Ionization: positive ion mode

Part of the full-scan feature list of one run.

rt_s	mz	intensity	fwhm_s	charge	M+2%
1069	445.797	3.3e1	5	-	-
1069	399.822	2.8e1	4	-	-
1070	195.997	2.2e1	5	-	-
1070	108.963	2.1e1	4	-	-
1070	124.960	3.3e1	5	-	-
1071	358.811	3.6e1	5	-	-
1071	163.993	2.1e1	5	-	-
1072	187.963	1.9e1	6	-	-
1073	133.931	3.5e1	4	-	-
1074	434.726	2.8e1	4	-	-
1074	133.926	1.9e1	5	-	-
1074	129.956	1.8e1	5	-	-
1074	291.870	1.7e1	7	-	-
1075	434.716	2.6e1	3	-	-
1075	109.020	1.8e1	8	-	-
1075	300.903	2.9e1	6	-	-
1075	262.860	2.4e1	4	-	-
1075	148.970	7.1e0	5	-	-
1076	110.521	3.6e1	15	-	-
1076	301.889	2.5e1	5	-	-
1076	158.003	1.6e1	6	-	-
1076	230.884	1.5e1	6	-	-
1076	126.965	2.7e1	6	-	-
1076	525.714	2.1e1	4	-	-
1077	129.961	1.7e1	3	-	-
1077	377.790	1.7e1	2	-	-
1077	512.831	3.4e1	11	-	-
1077	513.695	6.1e0	4	-	-
1077	490.799	6.1e0	4	-	-
1077	523.720	6.1e0	3	-	-
1078	127.459	1.6e1	10	-	-
1078	151.951	1.4e1	4	-	-
1078	185.925	1.4e1	6	-	-
1078	186.418	5.1e0	3	-	-
1078	190.978	1.1e1	4	-	-
1078	140.993	1.1e1	4	-	-
1079	273.897	1.8e1	5	-	-
1079	131.973	2.1e1	6	-	-
1079	406.792	2.1e1	3	-	-
1079	136.463	1.7e1	3	-	-
1079	295.884	1.7e1	4	-	-
1079	495.724	5.9e0	5	-	-
1080	109.024	1.5e1	16	-	-
1080	102.019	9.6e0	4	-	-
1080	208.940	6.1e0	5	-	-
1080	581.638	4.1e0	2	-	-
1080	276.900	2.7e1	8	-	-
1080	370.848	6.1e0	5	-	-
1080	491.706	4.1e0	4	-	-
1081	144.987	2.7e1	6	-	-
1081	242.897	1.7e1	4	-	-
1081	127.969	1.4e1	7	-	-
1081	238.374	1.7e1	5	-	-
1081	113.015	4.1e0	4	-	-
1082	138.999	2.1e1	4	-	-
1082	117.967	1.4e1	5	-	-
1082	185.983	1.2e1	5	-	-
1082	230.894	2.7e1	5	-	-
1082	406.795	2.1e1	5	-	-
1082	296.836	9.1e0	6	-	-
1083	509.720	3.1e1	5	-	-
1083	100.511	2.0e1	15	-	-
1083	137.961	6.5e0	5	-	-
1083	412.753	6.1e0	4	-	-
1083	124.967	1.3e1	4	-	-
1083	134.478	1.2e1	4	-	-
1083	306.898	1.1e1	6	-	-
1083	153.014	7.5e0	3	-	-
1084	151.950	1.0e1	4	-	-
1084	303.346	6.1e0	3	-	-
1084	380.806	5.1e0	3	-	-
1084	272.896	8.1e0	4	-	-
1085	244.873	3.0e1	10	-	-
1085	184.986	2.1e1	4	-	-
1085	102.015	9.1e0	4	-	-
1085	235.878	9.1e0	5	-	-
1085	140.954	1.7e1	5	-	-
1085	238.373	1.3e1	3	-	-
1085	187.965	9.1e0	6	-	-
1085	581.667	8.1e0	7	-	-
1085	482.730	7.1e0	3	-	-
1085	122.968	6.4e0	3	-	-
1086	146.975	1.5e1	5	-	-
1086	199.998	1.4e1	4	-	-
1086	185.988	1.2e1	5	-	-
1086	111.515	6.1e0	5	-	-
1086	336.794	4.1e0	4	-	-
1086	480.725	3.4e1	12	-	-
1086	256.893	2.9e1	11	-	-
1086	131.976	2.0e1	10	-	-
1086	100.012	5.1e0	5	-	-
1087	517.724	3.0e0	5	-	-
1087	265.866	9.0e0	6	-	-
1087	158.004	9.0e0	5	-	-
1087	420.788	8.1e0	4	-	-
1088	115.971	3.5e1	8	-	-
1088	410.784	1.6e1	7	-	-
1088	334.873	1.5e1	6	-	-
1088	124.957	8.1e0	5	-	-
1088	334.788	6.1e0	5	-	-
